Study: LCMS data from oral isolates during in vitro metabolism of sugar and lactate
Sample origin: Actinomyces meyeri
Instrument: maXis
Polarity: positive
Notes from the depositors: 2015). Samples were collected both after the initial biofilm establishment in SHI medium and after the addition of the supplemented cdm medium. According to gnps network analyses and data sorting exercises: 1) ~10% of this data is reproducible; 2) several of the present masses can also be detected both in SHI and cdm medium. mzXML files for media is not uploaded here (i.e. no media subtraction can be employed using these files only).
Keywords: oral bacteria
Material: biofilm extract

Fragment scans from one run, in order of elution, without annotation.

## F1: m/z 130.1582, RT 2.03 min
108.037:11
110.975:11
121.087:14
130.158:100

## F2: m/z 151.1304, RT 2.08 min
106.062:9
107.048:10
108.074:12
110.974:7
112.993:5
120.078:22
121.043:7
121.089:7
124.073:11
129.027:11
132.002:22
133.087:8
134.095:35
135.105:100
136.108:16
137.166:5
148.111:8
149.118:9
151.132:38

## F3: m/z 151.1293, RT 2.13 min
102.907:8
104.905:6
106.068:10
107.069:11
116.055:9
120.079:23
129.024:14
130.990:9
131.026:9
132.003:10
134.097:27
134.854:10
135.104:100
136.107:36
139.065:10
148.109:9
149.058:8
151.132:28

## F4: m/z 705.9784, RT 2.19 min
245.933:8
272.931:11
285.887:10
309.994:9
311.124:6
324.380:8
359.979:12
371.005:8
372.958:13
393.978:8
396.482:13
413.993:12
430.225:7
448.833:7
488.782:7
500.138:6
518.004:10
533.032:10
540.039:8
551.953:9
563.009:10
582.015:7
594.855:7
601.811:7
602.011:10
621.578:9
622.029:9
622.998:7
626.286:9
637.959:8
639.987:8
644.009:100
645.004:14
645.952:6
652.595:11
705.986:21

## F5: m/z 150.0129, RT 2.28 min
103.054:7
107.075:10
110.007:10
110.973:19
115.054:6
116.968:6
117.067:8
118.968:8
120.081:7
125.046:7
128.016:8
132.003:12
134.100:17
135.025:5
135.103:100
136.106:18
138.046:11
147.033:8
150.012:7

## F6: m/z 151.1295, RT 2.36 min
91.053:11
104.010:8
107.058:10
107.087:11
108.077:8
116.928:6
119.016:8
120.079:20
132.004:11
132.063:10
134.095:40
135.004:9
135.104:100
135.136:4
136.104:9
151.129:22

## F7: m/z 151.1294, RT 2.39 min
93.056:7
103.052:8
106.062:8
108.078:10
110.011:5
111.007:5
118.968:4
121.028:10
121.089:6
122.093:6
124.011:7
130.046:9
131.999:8
132.079:6
132.959:9
132.998:6
134.096:34
134.988:6
135.104:100
136.061:3
136.107:25
136.919:4
137.100:6
148.107:10
151.133:30

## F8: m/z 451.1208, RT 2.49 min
116.979:8
125.017:7
131.910:9
135.000:9
142.941:7
149.031:9
157.993:9
167.980:10
178.052:8
195.060:15
212.066:8
215.036:8
227.036:8
239.084:15
243.118:10
256.883:6
272.888:8
287.146:13
288.148:10
295.315:7
323.221:8
331.174:10
333.861:11
341.225:6
344.054:8
359.243:7
360.239:6
371.159:7
372.156:6
384.906:8
387.248:6
395.081:8
407.021:10
413.277:7
420.159:8
451.118:100

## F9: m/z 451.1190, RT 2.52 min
130.160:9
137.966:7
142.936:14
144.929:9
181.953:6
208.896:6
211.047:6
220.995:6
221.072:8
236.868:7
237.076:10
239.088:10
249.118:7
259.066:7
265.100:8
281.099:9
283.102:12
287.151:6
304.264:8
320.015:7
323.213:9
331.170:31
332.180:7
333.171:7
333.992:6
341.251:8
342.259:10
343.202:8
347.159:7
352.870:7
359.239:7
371.156:9
372.205:8
375.955:10
377.250:9
451.120:100

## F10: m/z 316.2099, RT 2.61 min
102.090:45
121.100:9
122.024:8
123.116:30
128.106:8
131.088:12
136.975:7
157.104:8
157.998:10
175.997:8
184.056:8
184.174:9
189.115:11
190.967:11
193.995:9
201.928:11
208.103:7
216.000:9
219.111:8
230.008:9
237.102:10
254.902:7
258.934:7
259.938:10
265.927:7
273.102:7
273.921:7
274.940:9
289.940:8
291.938:8
295.202:8
296.983:11
298.941:10
298.969:7
307.955:9
316.211:100

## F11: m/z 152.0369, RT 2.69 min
103.941:6
110.975:6
111.007:4
111.981:7
120.079:8
121.081:4
122.985:6
132.003:12
132.083:4
134.095:20
134.944:2
135.104:33
136.109:11
141.053:4
146.029:6
146.999:5
150.009:5
150.127:100

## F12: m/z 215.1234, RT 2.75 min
109.055:15
125.987:8
128.984:8
132.901:11
134.905:8
135.002:13
137.096:12
146.999:14
153.089:10
153.979:10
154.090:7
154.966:7
165.009:6
167.027:8
167.109:9
169.055:9
169.946:8
172.958:8
176.021:8
176.930:9
177.089:12
186.027:10
194.014:13
195.056:15
195.100:11
196.917:7
197.983:10
205.074:8
206.990:8
215.126:100

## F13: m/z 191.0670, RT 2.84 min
103.040:8
105.954:12
108.968:12
109.990:10
119.000:9
119.053:11
126.967:14
126.983:10
128.050:12
130.076:9
130.972:8
131.962:9
136.928:9
142.016:7
144.049:14
148.046:10
149.094:11
149.116:14
149.965:11
150.123:13
152.002:7
155.102:13
157.012:14
163.084:7
165.024:8
166.069:10
174.091:13
176.066:9
176.973:11
177.052:5
180.961:7
181.993:7
183.958:11
189.068:11
189.139:11
191.066:100

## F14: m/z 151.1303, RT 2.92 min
105.052:8
107.049:8
107.073:6
108.076:7
109.082:8
110.009:8
116.928:7
117.070:7
118.062:6
120.082:9
121.087:8
122.095:8
128.023:9
132.002:8
133.064:8
133.093:11
134.007:9
134.095:25
134.939:5
135.104:100
136.108:24
149.138:4
151.131:22

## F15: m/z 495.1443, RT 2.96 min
128.102:9
150.964:8
194.087:10
195.067:8
207.005:10
207.099:11
226.982:15
227.045:9
237.077:12
239.060:9
239.084:10
250.049:10
253.101:11
255.122:12
256.124:9
267.120:11
271.021:11
288.968:9
294.072:7
301.224:11
303.076:13
306.939:15
307.128:10
313.202:8
314.097:12
326.991:11
327.135:15
331.168:7
375.196:25
376.202:14
400.917:10
422.937:8
439.108:9
451.392:17
453.063:9
495.149:100

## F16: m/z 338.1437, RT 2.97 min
108.055:9
111.082:10
120.041:12
121.052:9
128.959:7
128.986:13
135.122:10
149.072:10
150.107:11
162.079:7
164.091:100
165.096:24
169.091:8
183.112:9
189.033:10
200.863:10
217.917:8
251.019:7
257.237:8
263.126:18
274.977:8
275.924:11
276.954:8
279.057:9
289.947:9
295.178:8
297.948:9
303.712:9
310.948:12
313.107:10
313.205:8
313.233:11
315.884:9
317.053:12
318.319:14
338.147:22

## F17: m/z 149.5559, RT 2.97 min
90.901:6
104.006:10
107.071:10
107.091:10
110.009:8
119.070:10
120.081:16
122.097:10
126.962:7
128.019:16
130.965:6
131.067:9
132.006:8
132.903:7
133.000:4
133.977:10
134.098:24
135.103:100
136.104:19
137.084:5
137.992:10
147.084:8

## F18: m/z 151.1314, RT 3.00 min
91.053:5
107.077:7
109.084:10
110.009:2
110.975:6
120.086:10
120.969:5
122.092:7
128.986:7
131.072:6
132.006:13
132.995:7
133.050:5
134.096:33
134.949:10
135.004:6
135.103:100
136.107:16
143.853:3
148.109:8
151.130:34

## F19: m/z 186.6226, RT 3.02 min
93.068:8
103.056:13
107.048:100
108.054:14
108.995:7
111.978:6
118.943:6
118.966:7
121.064:35
125.095:6
130.024:8
132.998:18
139.069:8
145.104:7
145.928:7
146.958:6
147.982:11
149.059:18
150.063:7
157.037:7
158.083:8
163.005:8
165.016:6
165.040:8
169.088:7
170.024:6
177.020:11
177.999:7
181.017:8
182.992:8
184.986:6
185.080:8
185.107:12

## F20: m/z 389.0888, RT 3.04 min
107.049:43
108.054:10
121.063:16
134.952:7
162.985:12
166.978:10
178.979:8
180.978:57
182.975:14
194.971:8
198.990:13
200.984:8
209.980:7
213.976:11
220.988:20
222.989:13
223.026:9
223.092:71
223.996:23
225.989:10
237.973:8
238.996:14
240.003:9
241.000:79
241.102:12
242.006:9
242.991:14
250.996:17
252.994:7
257.981:7
327.031:21
328.030:7
345.038:10
355.102:15
371.075:9
387.050:100

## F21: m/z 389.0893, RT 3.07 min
107.048:35
121.068:7
142.983:10
152.964:13
178.979:12
180.979:43
181.984:20
182.975:16
198.989:10
200.981:11
209.985:9
220.987:8
222.991:9
223.032:10
223.093:50
223.997:35
225.109:8
225.988:11
237.971:9
238.999:25
240.003:9
241.000:28
241.035:7
242.994:17
243.998:13
250.997:24
257.983:8
284.050:8
299.038:9
327.028:16
328.030:7
345.040:15
355.102:12
369.049:8
371.082:17
387.050:100

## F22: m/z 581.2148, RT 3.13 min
158.008:5
159.010:17
160.989:5
177.021:19
178.027:9
195.031:14
205.018:74
207.027:8
211.144:23
223.027:88
224.028:7
241.038:37
242.038:9
243.049:5
245.069:5
259.048:8
285.115:5
303.118:6
325.071:6
369.149:10
370.068:5
371.079:100
371.212:7
372.082:26
387.166:6
389.088:17
390.090:6
393.094:5
403.128:5
415.151:43
416.155:9
433.162:56
434.163:15
451.162:7
452.173:6
562.122:5

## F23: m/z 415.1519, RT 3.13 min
129.047:12
138.125:12
147.983:12
159.009:27
167.070:11
177.021:42
179.001:12
189.037:22
195.034:24
196.007:11
205.014:68
206.024:13
207.058:16
207.099:17
211.143:23
214.111:12
223.026:64
224.025:16
233.078:20
241.040:22
251.085:31
259.050:11
267.098:11
268.109:12
288.044:13
288.985:12
301.144:11
325.072:21
365.094:20
371.080:100
372.079:16
373.111:21
389.086:12
395.110:12
413.263:14
415.149:25

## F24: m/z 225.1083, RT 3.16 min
97.967:16
107.040:14
116.975:17
121.098:13
135.009:14
139.953:16
142.976:16
143.956:18
144.922:16
145.952:11
149.036:17
159.010:15
160.074:17
163.021:14
164.052:19
167.939:12
171.040:18
177.021:35
182.015:19
185.026:14
186.956:13
189.033:17
194.040:12
195.034:12
195.081:14
198.952:15
200.026:17
200.088:16
202.047:11
205.013:11
205.122:10
211.001:16
214.922:11
223.029:17
223.095:18
225.108:100

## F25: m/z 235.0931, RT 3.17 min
101.948:17
107.048:15
123.088:21
126.042:19
128.986:22
129.023:15
131.004:14
131.033:15
136.082:18
137.971:17
140.142:18
142.997:22
145.018:20
146.995:17
154.911:16
155.996:18
158.923:16
160.081:18
164.064:19
176.986:14
177.020:14
179.071:14
182.980:16
192.935:14
193.002:17
199.124:18
205.009:13
214.047:14
215.053:13
219.038:18
219.094:14
221.036:17
223.026:13
229.013:14
229.942:18
235.095:100

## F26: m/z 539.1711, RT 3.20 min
175.048:2
178.049:2
195.036:2
195.059:2
199.105:2
201.049:3
205.011:2
212.974:2
223.024:2
225.073:2
234.034:2
241.041:2
242.925:2
283.117:2
284.113:2
290.004:3
321.052:2
328.234:2
364.988:2
371.315:3
375.197:3
386.943:2
387.047:2
389.092:2
399.051:2
419.223:14
420.226:8
422.954:2
423.166:2
428.514:2
459.218:2
460.204:2
465.028:2
479.189:2
498.519:2
539.173:100

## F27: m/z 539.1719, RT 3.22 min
149.019:3
155.063:2
195.059:2
205.082:2
221.042:3
232.969:3
239.081:3
251.081:2
256.012:3
270.958:2
297.168:2
310.913:3
323.990:3
324.854:3
331.178:3
337.987:2
340.993:3
348.183:3
363.070:2
371.081:2
375.700:2
384.964:3
397.168:2
419.226:29
420.225:4
422.291:2
422.818:2
434.454:2
435.222:2
439.250:2
459.203:2
460.315:3
462.486:3
465.517:2
495.156:3
539.173:100

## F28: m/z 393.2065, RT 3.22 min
139.121:6
142.023:6
149.024:11
149.953:6
150.026:5
152.971:8
167.037:10
170.996:6
201.094:6
205.019:6
205.081:12
220.087:7
225.951:6
227.987:6
229.926:6
255.968:7
267.090:7
292.916:6
317.989:5
318.369:8
328.992:7
331.176:6
338.005:7
349.005:11
350.888:6
353.139:6
354.929:5
379.005:8
393.208:100

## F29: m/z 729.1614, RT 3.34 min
107.966:7
211.141:10
231.998:7
233.126:11
234.009:6
265.071:6
275.938:7
281.054:6
285.006:6
303.124:10
304.136:7
308.039:6
311.065:9
312.083:22
313.040:6
320.820:6
323.188:6
329.069:7
329.122:7
330.099:30
348.107:30
382.201:8
397.490:7
421.486:7
485.553:7
520.101:6
521.200:24
522.221:32
523.228:10
531.558:6
540.231:39
541.228:7
557.512:7
563.080:7
609.205:6
729.164:100

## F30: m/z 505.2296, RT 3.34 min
149.009:6
171.006:6
194.142:8
205.016:8
211.007:6
225.082:7
229.073:7
249.089:25
251.104:6
251.129:6
267.097:18
268.100:13
285.111:17
286.120:9
291.086:6
293.294:7
295.094:51
297.124:16
303.120:20
304.127:6
313.054:7
313.106:100
314.112:29
317.099:6
323.134:7
331.115:89
332.121:16
337.105:7
338.078:7
348.123:6
400.786:7
403.184:6
409.676:10
477.240:7
489.249:15
505.234:40

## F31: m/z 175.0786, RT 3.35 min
104.012:12
105.994:13
106.019:14
109.991:12
110.975:16
116.992:14
122.987:13
123.091:13
127.057:12
132.002:23
133.014:18
134.056:50
137.107:14
142.066:12
143.057:37
145.102:14
149.075:14
150.966:12
152.064:100
153.138:13
155.014:13
155.038:14
158.051:15
160.044:14
161.069:31
164.074:33
165.073:14
165.136:30
166.118:12
166.143:13
169.062:15
170.067:26
172.030:13
172.070:14
173.080:65

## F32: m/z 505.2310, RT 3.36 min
150.951:6
169.003:6
185.088:6
186.043:6
193.130:6
200.019:7
206.015:6
211.027:6
219.038:6
223.027:6
249.089:20
250.091:7
267.102:36
268.111:7
270.103:6
279.119:6
285.111:51
286.122:8
294.249:6
295.094:46
295.143:8
296.098:14
303.121:25
304.127:10
306.065:6
313.105:96
313.914:6
314.106:11
327.124:6
331.118:100
332.119:10
333.135:9
349.130:7
443.079:7
485.216:9
505.231:33

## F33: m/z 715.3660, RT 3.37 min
205.065:9
224.100:12
260.985:11
277.096:9
285.110:23
292.998:9
295.094:36
295.193:26
297.059:11
303.941:11
313.026:8
313.105:48
313.195:9
330.376:9
331.116:51
331.218:9
332.115:17
333.123:9
344.276:9
434.043:9
462.127:10
479.263:9
505.231:100
506.236:16
506.301:10
506.313:12
507.247:10
523.189:10
523.242:53
524.245:17
526.253:10
567.267:9
568.937:9
577.667:12
578.193:9
622.015:14

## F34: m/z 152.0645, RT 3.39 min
104.053:5
105.052:2
105.066:4
106.065:8
107.085:4
109.074:4
109.105:5
110.010:4
110.973:3
112.015:5
116.932:3
119.077:4
120.086:9
121.086:4
122.163:3
131.063:5
132.006:4
134.095:23
134.942:3
135.103:45
136.109:11
136.928:5
145.013:4
148.078:4
148.109:4
150.012:3
150.127:100

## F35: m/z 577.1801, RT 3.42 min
173.933:8
207.050:7
211.143:7
233.067:10
239.266:7
248.954:8
271.073:7
277.091:12
293.959:8
297.062:7
305.011:10
310.026:7
324.233:7
329.982:7
346.039:7
349.156:8
356.912:8
358.436:7
365.137:6
370.097:7
371.975:8
432.680:8
453.186:7
464.320:9
467.525:9
468.213:7
474.088:8
475.975:7
481.258:100
482.267:8
483.263:8
497.228:8
529.174:6
532.577:10
552.846:7
577.184:21

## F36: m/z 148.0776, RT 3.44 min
98.018:10
105.941:10
106.005:17
107.007:11
119.076:8
120.949:11
123.971:11
124.012:9
124.161:7
125.969:8
126.966:9
130.069:11
131.159:7
132.003:12
134.097:26
135.103:100
142.021:9

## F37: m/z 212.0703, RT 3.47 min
98.059:4
114.093:4
115.051:7
116.053:4
125.993:5
128.014:4
128.052:4
130.067:5
139.123:4
140.049:11
142.066:4
143.996:4
147.036:5
148.114:4
156.038:4
156.135:4
166.066:5
166.968:4
167.063:5
168.072:5
170.000:5
173.071:4
175.153:4
176.936:4
183.147:8
185.075:4
185.163:4
186.931:5
188.975:4
193.007:4
193.077:7
195.020:5
195.090:100
196.092:13
196.118:4
212.071:14

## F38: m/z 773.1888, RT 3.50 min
133.979:13
153.064:15
261.139:8
350.817:16
353.154:12
381.182:11
383.197:13
395.484:16
478.127:11
486.457:17
516.442:12
519.042:15
519.908:8
569.939:18
580.535:12
602.036:13
602.905:16
602.993:11
613.374:11
622.013:26
623.957:13
624.902:10
626.998:11
637.939:12
640.883:14
644.018:12
649.893:17
653.240:37
660.468:17
671.928:13
676.916:14
710.216:17
729.476:12
752.958:12
769.165:10
773.187:100

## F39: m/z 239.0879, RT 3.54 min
106.062:9
109.103:8
134.046:13
138.064:9
140.020:14
142.957:7
149.096:11
149.904:11
154.944:12
155.105:12
161.050:10
165.016:9
168.046:11
169.933:11
170.957:5
178.900:9
179.110:7
180.057:11
180.942:9
181.044:11
184.002:8
187.040:8
188.920:9
189.997:15
195.969:12
197.971:7
199.129:12
201.018:12
201.919:9
212.002:8
213.093:12
222.824:7
237.085:13
237.107:12
237.128:11
239.088:100

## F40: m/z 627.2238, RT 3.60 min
136.933:5
230.932:6
260.134:6
262.105:6
283.071:5
288.948:6
289.950:5
296.897:6
310.948:6
337.197:5
350.921:5
354.157:6
364.072:5
381.063:5
383.946:5
393.969:6
423.506:6
429.004:5
445.987:5
479.998:10
485.032:5
507.271:18
508.281:9
518.434:5
524.593:5
526.304:6
527.296:6
530.521:5
539.988:5
542.016:9
603.116:5
623.025:6
624.029:15
625.038:16
625.206:6
627.226:100
